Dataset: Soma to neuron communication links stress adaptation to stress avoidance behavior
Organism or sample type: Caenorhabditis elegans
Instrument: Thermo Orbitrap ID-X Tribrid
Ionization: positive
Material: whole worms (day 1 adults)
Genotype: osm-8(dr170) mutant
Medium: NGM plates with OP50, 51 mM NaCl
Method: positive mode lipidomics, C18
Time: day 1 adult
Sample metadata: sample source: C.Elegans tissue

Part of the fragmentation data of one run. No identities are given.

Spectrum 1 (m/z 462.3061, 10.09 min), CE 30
Mass	99.0440	70.5198	143.2951	102.1275	82.2858	170.1765	107.7139	87.4647
norm. int.	100	62	57	55	54	53	51	46

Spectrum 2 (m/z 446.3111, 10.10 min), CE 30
Mass	88.1119	102.1283	102.8649	99.1324
norm. int.	100	43	41	39

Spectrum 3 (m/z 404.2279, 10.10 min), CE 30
Mass	88.1121	116.8063	213.6669	52.9475	52.3203
norm. int.	100	33	32	31	31

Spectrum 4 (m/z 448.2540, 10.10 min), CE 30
Mass	88.1120	97.0651	99.0440	285.1892	405.8233	410.7244	220.1033	71.0862
norm. int.	100	35	35	32	31	29	28	26

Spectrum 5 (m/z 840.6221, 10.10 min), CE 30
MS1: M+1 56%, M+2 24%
Mass	184.0733	625.5220	341.3059	102.0551	185.0779	410.9893
norm. int.	100	13	9	7	6	4

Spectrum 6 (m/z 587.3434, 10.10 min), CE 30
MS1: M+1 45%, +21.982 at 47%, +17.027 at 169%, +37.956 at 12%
Mass	427.2493	502.2951	108.0987	509.2252	408.3570	311.1748
norm. int.	100	16	14	13	13	13

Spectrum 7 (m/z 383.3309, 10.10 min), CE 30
Mass	383.3309	200.1422	73.5665
norm. int.	100	25	23

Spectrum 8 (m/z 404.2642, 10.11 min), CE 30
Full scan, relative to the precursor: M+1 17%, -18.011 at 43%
Mass	88.1121	84.6861	61.8505	162.9018	57.6662	76.0001	73.1152
norm. int.	100	34	31	28	28	28	27

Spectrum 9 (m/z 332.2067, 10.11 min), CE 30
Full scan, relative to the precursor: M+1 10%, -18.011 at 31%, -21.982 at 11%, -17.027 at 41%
Mass	169.0863	155.6564	93.3623	67.8285	90.3572	168.1075	166.7465	73.3898
norm. int.	100	93	86	77	76	75	74	67

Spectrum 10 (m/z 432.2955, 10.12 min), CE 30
Mass	88.1119	97.0641	59.0604	351.7082	307.9002
norm. int.	100	35	31	30	29

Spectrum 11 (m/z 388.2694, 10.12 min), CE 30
Mass	88.1121	101.0589	219.2657	271.8369
norm. int.	100	34	29	26

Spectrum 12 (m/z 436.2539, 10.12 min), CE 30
Mass	149.0231	71.0853	167.0338	389.6651
norm. int.	100	22	21	16

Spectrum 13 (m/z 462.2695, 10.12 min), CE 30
Mass	211.2065	66.2084	89.5312	70.2037	102.1271	57.5586
norm. int.	100	98	90	87	86	83

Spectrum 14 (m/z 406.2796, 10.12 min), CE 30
Mass	180.2014	52.6354
norm. int.	100	81

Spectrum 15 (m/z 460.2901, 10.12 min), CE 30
Mass	159.0659	383.3151	102.1275	88.1122	293.2090	59.0609	90.0695	143.0714	104.0444
norm. int.	100	93	74	70	61	54	51	50	49

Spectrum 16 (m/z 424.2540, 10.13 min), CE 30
Mass	89.0594	138.3765	56.9965	226.0199	111.3216	92.2957
norm. int.	100	95	87	86	82	81

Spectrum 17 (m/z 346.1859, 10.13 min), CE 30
Mass	113.0598	88.1118	97.0649	158.9011	61.9363	55.9100
norm. int.	100	88	79	74	73	67

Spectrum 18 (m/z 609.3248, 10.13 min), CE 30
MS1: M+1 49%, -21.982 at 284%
Mass	609.3268	416.2943	105.1166	76.8714	91.8868	278.9286
norm. int.	100	8	7	7	7	7

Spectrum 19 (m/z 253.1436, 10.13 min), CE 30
Mass	106.0467	129.9656	115.0752	91.8112	137.4576	68.3837
norm. int.	100	100	85	84	81	78

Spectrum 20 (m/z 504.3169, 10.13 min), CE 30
Mass	88.1118	104.8206	55.4394	93.9447
norm. int.	100	64	60	59

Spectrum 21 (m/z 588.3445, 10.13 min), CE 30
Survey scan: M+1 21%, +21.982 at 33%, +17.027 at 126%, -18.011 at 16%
Mass	428.2538	427.2515	253.2202	126.9538	461.4118
norm. int.	100	32	25	23	23

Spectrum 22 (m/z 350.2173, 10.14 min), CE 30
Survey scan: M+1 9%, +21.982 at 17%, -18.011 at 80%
Mass	84.8029	123.2122	68.5895	141.9641	94.5533	82.8880
norm. int.	100	98	97	91	88	86

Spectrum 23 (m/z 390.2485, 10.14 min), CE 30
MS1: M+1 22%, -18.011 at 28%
Mass	149.0234	71.0857	167.0338	88.1121
norm. int.	100	15	15	14

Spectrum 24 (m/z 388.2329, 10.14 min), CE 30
Mass	88.1120	104.9094	80.7684	97.0652	119.6684	79.8396	55.2225
norm. int.	100	50	41	40	38	34	34

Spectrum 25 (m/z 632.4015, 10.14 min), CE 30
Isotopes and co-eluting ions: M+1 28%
Mass	82.2518	514.4678	132.1414	347.4770	227.8531	247.6584
norm. int.	100	99	91	90	88	80

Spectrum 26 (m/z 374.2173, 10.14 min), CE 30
Mass	97.1969	60.6387	298.8286	135.2923	120.2414	61.7645
norm. int.	100	95	94	93	87	83

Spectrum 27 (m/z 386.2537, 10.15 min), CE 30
Mass	88.1119	52.0732	102.1276	281.2345	358.2748
norm. int.	100	50	44	43	43

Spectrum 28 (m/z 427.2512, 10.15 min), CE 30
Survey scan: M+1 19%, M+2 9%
Mass	88.1118	282.0692	402.1581	179.0022	113.8396
norm. int.	100	98	79	79	76

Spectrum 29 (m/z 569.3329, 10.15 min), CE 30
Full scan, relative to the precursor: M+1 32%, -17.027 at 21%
Mass	405.1404	323.0609	487.2194	407.1562	389.1468	238.9692	307.0669	553.2971	471.2227	569.3281	240.9836	286.8976	159.1707
norm. int.	100	74	39	33	29	17	15	15	15	14	14	13	11

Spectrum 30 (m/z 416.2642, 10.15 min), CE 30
Mass	88.1120	74.8908	107.1259	77.9832
norm. int.	100	42	41	40

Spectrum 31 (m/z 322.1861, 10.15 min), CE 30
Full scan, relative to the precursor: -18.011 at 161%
Mass	76.7373	77.2879
norm. int.	100	92

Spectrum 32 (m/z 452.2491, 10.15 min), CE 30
Mass	133.0857	89.0596	207.1915	307.2981
norm. int.	100	77	73	65

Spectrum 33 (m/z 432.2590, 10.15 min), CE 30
Mass	88.1120	109.6750	69.7918	162.0440	61.6017
norm. int.	100	18	17	17	17

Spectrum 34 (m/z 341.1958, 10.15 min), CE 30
Mass	192.2489	57.1185	167.4655	73.7558	64.8250	61.0287
norm. int.	100	98	91	91	89	85

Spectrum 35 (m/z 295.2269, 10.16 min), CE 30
Mass	123.0792	161.1311	206.0574	95.0252
norm. int.	100	95	78	73

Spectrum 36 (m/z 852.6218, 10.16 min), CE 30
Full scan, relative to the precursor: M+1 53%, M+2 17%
Mass	184.0731	794.5696
norm. int.	100	6

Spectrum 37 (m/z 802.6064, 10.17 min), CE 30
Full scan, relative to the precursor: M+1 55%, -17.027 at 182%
Mass	184.0731	665.5203	645.2797	341.1749
norm. int.	100	5	5	4

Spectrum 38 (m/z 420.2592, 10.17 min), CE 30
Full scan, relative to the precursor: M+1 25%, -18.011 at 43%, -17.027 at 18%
Mass	177.8963	53.4579	87.1257	209.2909	85.4858	98.0826	201.5802	64.5423
norm. int.	100	98	94	88	88	85	83	79

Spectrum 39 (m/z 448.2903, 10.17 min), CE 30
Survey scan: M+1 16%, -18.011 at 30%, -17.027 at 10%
Mass	88.1121	97.0649	59.0604	233.0596
norm. int.	100	32	27	27

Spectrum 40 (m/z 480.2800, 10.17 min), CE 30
Mass	63.1461	88.1122	67.0151	64.2969	208.3554	95.4479	72.1859
norm. int.	100	99	96	93	92	89	82

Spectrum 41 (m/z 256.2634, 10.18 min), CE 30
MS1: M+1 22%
Mass	256.2638	111.0447	53.9170	168.9500	173.8553
norm. int.	100	21	17	17	15

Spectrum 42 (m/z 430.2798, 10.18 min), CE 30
Mass	88.1120	60.6964	110.3420	68.4071	94.9954	389.5927	86.6542
norm. int.	100	57	54	51	45	43	43

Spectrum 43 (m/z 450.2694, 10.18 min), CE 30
Mass	88.1121	217.7701	353.9977	120.0157	276.9812	96.1240
norm. int.	100	39	36	35	34	34

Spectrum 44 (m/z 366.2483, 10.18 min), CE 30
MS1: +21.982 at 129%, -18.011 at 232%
Mass	146.9354	103.4589	77.2064
norm. int.	100	95	91

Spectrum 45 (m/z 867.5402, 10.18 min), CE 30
Mass	184.0732	123.1174	202.1077	284.1859	166.1599	216.1236	285.1826	608.8965	303.8859	155.0833
norm. int.	100	24	18	18	17	16	14	10	8	8

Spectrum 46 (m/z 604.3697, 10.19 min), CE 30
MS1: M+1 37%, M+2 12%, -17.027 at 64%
Mass	427.2513	428.2568	543.0701	66.0067	382.1700	383.8589	388.3479
norm. int.	100	12	6	6	5	5	5

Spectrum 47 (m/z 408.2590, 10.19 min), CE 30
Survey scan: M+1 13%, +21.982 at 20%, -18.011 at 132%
Mass	174.3011	69.9908	64.1064	379.1542	87.7527	65.7920	98.2473	85.8368	80.0549
norm. int.	100	91	90	89	85	82	81	80	75

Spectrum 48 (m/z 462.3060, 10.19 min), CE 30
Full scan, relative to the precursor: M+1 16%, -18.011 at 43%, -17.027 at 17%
Mass	88.1121	111.0811	102.1276	404.8910	155.9068	344.1754	296.0972	427.7534	396.7603
norm. int.	100	94	90	83	80	78	76	75	72

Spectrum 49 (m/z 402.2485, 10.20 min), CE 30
Mass	88.1118	316.3616	223.4846	258.8392	131.6942	262.6809
norm. int.	100	56	56	55	50	49

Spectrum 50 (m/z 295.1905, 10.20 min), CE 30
Mass	132.3981	51.0128	267.6819	63.2564
norm. int.	100	86	85	85

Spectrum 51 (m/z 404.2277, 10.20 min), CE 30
Mass	88.1120	132.2898	70.5918	133.3100	161.2467	54.9612
norm. int.	100	47	46	42	40	38

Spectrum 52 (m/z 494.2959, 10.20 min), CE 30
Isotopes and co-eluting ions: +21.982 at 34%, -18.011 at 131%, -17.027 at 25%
Mass	115.0754	59.0602	304.2804	390.1547	321.3479
norm. int.	100	95	94	92	91

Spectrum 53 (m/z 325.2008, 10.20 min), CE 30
Mass	89.4324	107.8808	176.6512	142.1986
norm. int.	100	94	92	88

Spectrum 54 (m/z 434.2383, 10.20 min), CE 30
Mass	88.1122	59.4691	255.9543	175.2443	75.9037
norm. int.	100	53	45	41	40

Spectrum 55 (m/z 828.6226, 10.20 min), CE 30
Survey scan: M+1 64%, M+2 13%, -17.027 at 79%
Mass	184.0729	503.5554	770.5758	450.1647
norm. int.	100	6	6	5

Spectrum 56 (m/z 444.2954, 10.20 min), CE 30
Mass	88.1119	337.3511	190.9445	102.1272	134.1205	286.1455
norm. int.	100	63	62	58	57	55

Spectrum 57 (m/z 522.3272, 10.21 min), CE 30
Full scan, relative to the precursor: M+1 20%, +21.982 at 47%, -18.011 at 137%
Mass	59.0604	147.1168	103.0726	307.9076	191.8749
norm. int.	100	92	89	88	80

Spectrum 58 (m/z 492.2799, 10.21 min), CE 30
Mass	102.1277	457.2314	99.0443	256.9003	181.8004	63.9586	84.9192
norm. int.	100	70	60	57	54	53	53

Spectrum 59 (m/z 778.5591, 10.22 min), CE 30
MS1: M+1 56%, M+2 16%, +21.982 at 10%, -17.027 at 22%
Mass	589.5209	87.5287	99.3599	100.1121	103.6316
norm. int.	100	27	23	22	22

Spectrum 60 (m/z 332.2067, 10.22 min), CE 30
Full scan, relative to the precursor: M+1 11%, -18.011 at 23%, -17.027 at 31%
Mass	169.0869	74.0119	209.8780	175.8841
norm. int.	100	88	84	81

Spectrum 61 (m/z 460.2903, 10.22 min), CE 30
Mass	159.0658	383.3113	88.1119	59.0605	100.0624
norm. int.	100	89	79	74	43

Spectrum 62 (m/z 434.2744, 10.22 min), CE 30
Mass	74.0962	88.1121	62.0266	52.9247
norm. int.	100	89	66	65

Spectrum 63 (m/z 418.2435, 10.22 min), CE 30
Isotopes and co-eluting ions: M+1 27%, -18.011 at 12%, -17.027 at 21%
Mass	88.1118	393.9528	59.0604	391.1651	149.8922
norm. int.	100	39	37	36	35
